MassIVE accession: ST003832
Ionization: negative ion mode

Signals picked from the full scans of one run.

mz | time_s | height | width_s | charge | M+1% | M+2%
110.025 | 841 | 2.9e5 | 51 | - | - | -
142.999 | 841 | 1.6e5 | 190 | - | - | -
237.125 | 841 | 9.0e4 | 369 | - | - | -
128.036 | 843 | 3.6e5 | 12 | - | - | -
235.079 | 843 | 1.1e5 | 29 | - | - | -
213.085 | 844 | 4.6e4 | 25 | - | - | -
182.110 | 846 | 5.4e4 | 21 | - | - | -
156.078 | 846 | 4.9e4 | 23 | - | - | -
147.030 | 847 | 5.6e5 | 85 | - | - | -
131.083 | 847 | 4.6e5 | 12 | - | - | -
195.087 | 847 | 3.4e5 | 25 | 1 | 8 | -
369.199 | 848 | 1.4e5 | 15 | 1 | 14 | -
357.225 | 848 | 4.4e4 | 16 | - | - | -
138.094 | 849 | 1.9e5 | 21 | - | - | -
379.207 | 849 | 1.3e5 | 17 | 1 | 6 | -
127.999 | 849 | 7.9e4 | 93 | - | - | -
301.051 | 850 | 5.7e4 | 25 | - | - | -
253.077 | 850 | 4.2e4 | 20 | - | - | -
205.095 | 852 | 1.8e5 | 26 | - | - | -
178.060 | 852 | 1.0e5 | 28 | - | - | -
187.072 | 852 | 4.5e4 | 25 | - | - | -
117.020 | 856 | 5.5e5 | 8 | - | - | -
245.088 | 859 | 5.4e4 | 26 | - | - | -
110.025 | 864 | 2.3e5 | 8 | - | - | -
128.036 | 866 | 3.0e5 | 6 | - | - | -
134.048 | 869 | 4.3e4 | 34 | - | - | -
127.004 | 870 | 1.7e5 | 129 | - | - | -
174.955 | 875 | 6.7e4 | 228 | - | - | -
99.009 | 881 | 5.4e5 | 87 | - | - | -
117.020 | 881 | 5.2e5 | 31 | - | - | -
128.036 | 881 | 3.4e5 | 11 | - | - | -
110.025 | 881 | 2.6e5 | 28 | - | - | -
74.025 | 881 | 2.1e5 | 12 | - | - | -
76.970 | 883 | 1.8e5 | 37 | - | - | -
128.036 | 886 | 3.1e5 | 6 | - | - | -
117.929 | 889 | 7.1e4 | 31 | - | - | -
74.994 | 889 | 4.5e4 | 20 | - | - | -
350.862 | 892 | 4.9e4 | 16 | 1 | 27 | -
173.010 | 892 | 5.9e5 | 132 | - | - | -
272.884 | 892 | 2.0e5 | 31 | - | - | -
273.884 | 892 | 4.8e4 | 26 | - | - | -
116.929 | 894 | 5.5e5 | 42 | - | - | -
195.906 | 895 | 1.2e5 | 40 | - | - | -
117.020 | 900 | 5.0e5 | 12 | - | - | -
320.897 | 904 | 5.4e4 | 222 | 1 | 16 | -
74.994 | 904 | 4.6e4 | 17 | - | - | -
110.025 | 906 | 2.4e5 | 12 | - | - | -
117.020 | 908 | 4.3e5 | 6 | - | - | -
74.025 | 915 | 2.1e5 | 11 | - | - | -
127.999 | 915 | 4.6e4 | 106 | - | - | -
101.025 | 920 | 4.0e5 | 92 | - | - | -
145.015 | 920 | 3.1e5 | 28 | - | - | -
128.036 | 920 | 2.9e5 | 6 | - | - | -
110.025 | 920 | 2.6e5 | 22 | - | - | -
128.036 | 926 | 3.0e5 | 6 | - | - | -
122.968 | 928 | 1.2e5 | 121 | - | - | -
128.036 | 931 | 2.9e5 | 17 | - | - | -
154.948 | 931 | 2.6e5 | 264 | - | - | -
76.970 | 931 | 1.9e5 | 36 | - | - | -
137.941 | 931 | 4.2e4 | 315 | - | - | -
313.932 | 931 | 4.1e4 | 21 | - | - | -
232.925 | 932 | 1.8e5 | 200 | - | - | -
310.903 | 932 | 4.3e4 | 39 | - | - | -
292.892 | 932 | 4.1e4 | 72 | - | - | -
238.893 | 935 | 5.5e4 | 18 | - | - | -
117.020 | 936 | 5.0e5 | 19 | - | - | -
110.025 | 936 | 2.3e5 | 8 | - | - | -
166.055 | 936 | 2.2e5 | 386 | - | - | -
258.922 | 942 | 1.2e5 | 290 | - | - | -
74.994 | 945 | 5.0e4 | 20 | - | - | -
110.025 | 948 | 2.2e5 | 8 | - | - | -
194.940 | 948 | 5.5e4 | 190 | - | - | -
76.970 | 949 | 1.6e5 | 6 | - | - | -
336.899 | 949 | 4.5e4 | 216 | - | - | -
134.961 | 949 | 4.1e4 | 138 | - | - | -
117.020 | 951 | 4.7e5 | 9 | - | - | -
298.914 | 953 | 6.5e4 | 213 | - | - | -
145.015 | 956 | 2.4e5 | 9 | - | - | -
135.945 | 960 | 9.7e4 | 172 | 1 | 12 | -
76.970 | 963 | 1.7e5 | 20 | - | - | -
117.020 | 967 | 4.9e5 | 11 | - | - | -
145.015 | 967 | 2.3e5 | 6 | - | - | -
74.994 | 967 | 4.5e4 | 30 | - | - | -
169.099 | 967 | 4.4e4 | 334 | - | - | -
140.966 | 970 | 8.4e4 | 233 | - | - | -
96.978 | 971 | 6.6e4 | 16 | - | - | -
99.009 | 973 | 5.2e5 | 56 | - | - | -
111.009 | 973 | 5.0e5 | 78 | - | - | -
147.030 | 973 | 4.1e5 | 146 | - | - | -
96.970 | 973 | 2.3e5 | 161 | - | - | -
76.970 | 974 | 1.7e5 | 34 | - | - | -
74.025 | 977 | 2.0e5 | 42 | - | - | -
128.036 | 979 | 2.2e5 | 6 | - | - | -
101.025 | 982 | 3.6e5 | 16 | - | - | -
173.958 | 982 | 1.0e5 | 223 | - | - | -
117.020 | 984 | 4.9e5 | 9 | - | - | -
128.036 | 984 | 2.9e5 | 8 | - | - | -
145.015 | 984 | 2.5e5 | 19 | - | - | -
74.994 | 984 | 4.5e4 | 8 | - | - | -
406.904 | 985 | 9.2e4 | 208 | - | - | -
128.036 | 991 | 2.7e5 | 11 | - | - | -
74.994 | 996 | 4.6e4 | 14 | - | - | -
128.036 | 1001 | 2.7e5 | 8 | - | - | -
105.020 | 1001 | 1.7e5 | 160 | - | - | -
156.944 | 1002 | 5.8e4 | 231 | - | - | -
74.994 | 1002 | 4.8e4 | 48 | - | - | -
110.025 | 1005 | 2.4e5 | 120 | - | - | -
128.036 | 1007 | 2.7e5 | 11 | - | - | -
198.955 | 1010 | 8.0e4 | 338 | - | - | -
101.025 | 1013 | 3.6e5 | 33 | - | - | -
85.030 | 1013 | 1.1e5 | 106 | - | - | -
145.015 | 1015 | 2.0e5 | 9 | - | - | -
76.970 | 1016 | 1.7e5 | 22 | - | - | -
74.025 | 1019 | 2.0e5 | 8 | - | - | -
128.036 | 1023 | 2.7e5 | 9 | - | - | -
145.015 | 1024 | 2.0e5 | 12 | - | - | -
250.948 | 1030 | 1.1e5 | 183 | - | - | -
99.009 | 1032 | 4.2e5 | 16 | - | - | -
111.009 | 1032 | 4.1e5 | 121 | - | - | -
128.036 | 1032 | 2.8e5 | 14 | - | - | -
328.926 | 1032 | 1.4e5 | 205 | - | - | -
117.020 | 1033 | 5.2e5 | 6 | - | - | -
74.025 | 1033 | 1.8e5 | 11 | - | - | -
76.970 | 1036 | 1.6e5 | 16 | - | - | -
101.025 | 1041 | 3.5e5 | 30 | - | - | -
314.887 | 1042 | 7.6e4 | 165 | - | - | -
99.009 | 1044 | 4.5e5 | 47 | - | - | -
145.015 | 1044 | 2.0e5 | 50 | - | - | -
117.020 | 1047 | 4.6e5 | 8 | - | - | -
76.970 | 1047 | 1.6e5 | 9 | - | - | -
154.960 | 1047 | 5.0e4 | 137 | - | - | -
122.968 | 1054 | 1.4e5 | 95 | - | - | -
74.994 | 1055 | 4.5e4 | 9 | - | - | -
117.020 | 1057 | 4.1e5 | 5 | - | - | -
76.970 | 1057 | 1.6e5 | 12 | - | - | -
128.036 | 1060 | 2.5e5 | 8 | - | - | -
117.020 | 1063 | 4.7e5 | 6 | - | - | -
74.025 | 1063 | 1.8e5 | 11 | - | - | -
254.920 | 1064 | 8.8e4 | 112 | - | - | -
172.971 | 1066 | 8.2e4 | 151 | - | - | -
74.994 | 1066 | 4.5e4 | 20 | - | - | -
204.914 | 1069 | 7.5e4 | 231 | - | - | -
128.036 | 1071 | 2.9e5 | 6 | - | - | -
180.959 | 1074 | 1.1e5 | 227 | - | - | -
272.884 | 1075 | 1.7e5 | 34 | - | - | -
195.906 | 1075 | 1.1e5 | 45 | - | - | -
192.912 | 1075 | 4.4e4 | 42 | - | - | -
354.880 | 1078 | 5.8e4 | 56 | - | - | -
376.862 | 1080 | 5.3e4 | 34 | - | - | -
222.916 | 1082 | 4.5e4 | 52 | - | - | -
246.931 | 1083 | 1.0e5 | 59 | 1 | 17 | 18
244.906 | 1083 | 6.9e4 | 45 | - | - | -
312.903 | 1083 | 4.8e4 | 21 | 1 | 20 | -
99.009 | 1085 | 4.7e5 | 6 | - | - | -
310.879 | 1085 | 6.4e4 | 23 | - | - | -
350.871 | 1085 | 5.1e4 | 10 | - | - | -
352.895 | 1086 | 5.5e4 | 11 | 1 | 13 | -
416.843 | 1086 | 5.3e4 | 9 | - | - | -
418.867 | 1086 | 4.2e4 | 9 | - | - | -
303.904 | 1087 | 4.5e4 | 6 | 2 | 28 | -
128.036 | 1088 | 2.8e5 | 29 | - | - | -
117.929 | 1088 | 9.6e4 | 40 | - | - | -
375.871 | 1088 | 6.4e4 | 6 | - | - | -
356.886 | 1088 | 5.9e4 | 5 | - | - | -
515.832 | 1088 | 4.2e4 | 6 | - | - | -
456.836 | 1088 | 4.1e4 | 6 | - | - | -
336.890 | 1089 | 5.5e4 | 7 | - | - | -
409.868 | 1089 | 5.3e4 | 6 | - | - | -
462.850 | 1089 | 4.3e4 | 6 | 1 | 25 | -
495.836 | 1089 | 4.3e4 | 7 | 2 | 34 | -
120.973 | 1089 | 6.4e4 | 65 | - | - | -
145.015 | 1091 | 1.9e5 | 23 | - | - | -
746.753 | 1091 | 5.0e4 | 9 | - | - | -
852.722 | 1091 | 4.4e4 | 8 | - | - | -
89.025 | 1092 | 6.1e5 | 123 | - | - | -
895.711 | 1092 | 5.5e4 | 8 | - | - | -
732.431 | 1094 | 5.9e4 | 8 | - | - | -
878.716 | 1094 | 4.5e4 | 6 | - | - | -
788.744 | 1094 | 4.3e4 | 9 | - | - | -
754.758 | 1095 | 8.1e4 | 8 | - | - | -
838.733 | 1095 | 4.3e4 | 8 | - | - | -
123.004 | 1097 | 1.1e5 | 6 | - | - | -
115.004 | 1097 | 6.6e4 | 6 | - | - | -
129.020 | 1098 | 6.1e5 | 55 | - | - | -
117.020 | 1098 | 5.5e5 | 86 | - | - | -
162.952 | 1098 | 3.4e5 | 16 | - | - | -
74.025 | 1098 | 2.4e5 | 85 | - | - | -
163.015 | 1098 | 1.9e5 | 6 | - | - | -
123.902 | 1098 | 9.0e4 | 18 | - | - | -
909.373 | 1098 | 8.7e4 | 9 | - | - | -
138.020 | 1098 | 7.9e4 | 32 | - | - | -
101.012 | 1098 | 6.9e4 | 7 | - | - | -
167.014 | 1098 | 4.7e4 | 6 | - | - | -
162.905 | 1100 | 2.5e5 | 4 | - | - | -
188.930 | 1100 | 2.2e5 | 9 | - | - | -
162.970 | 1100 | 1.4e5 | 7 | - | - | -
79.865 | 1100 | 1.0e5 | 6 | - | - | -
232.925 | 1100 | 9.9e4 | 4 | - | - | -
96.978 | 1100 | 8.8e4 | 131 | - | - | -
334.924 | 1100 | 6.6e4 | 6 | - | - | -
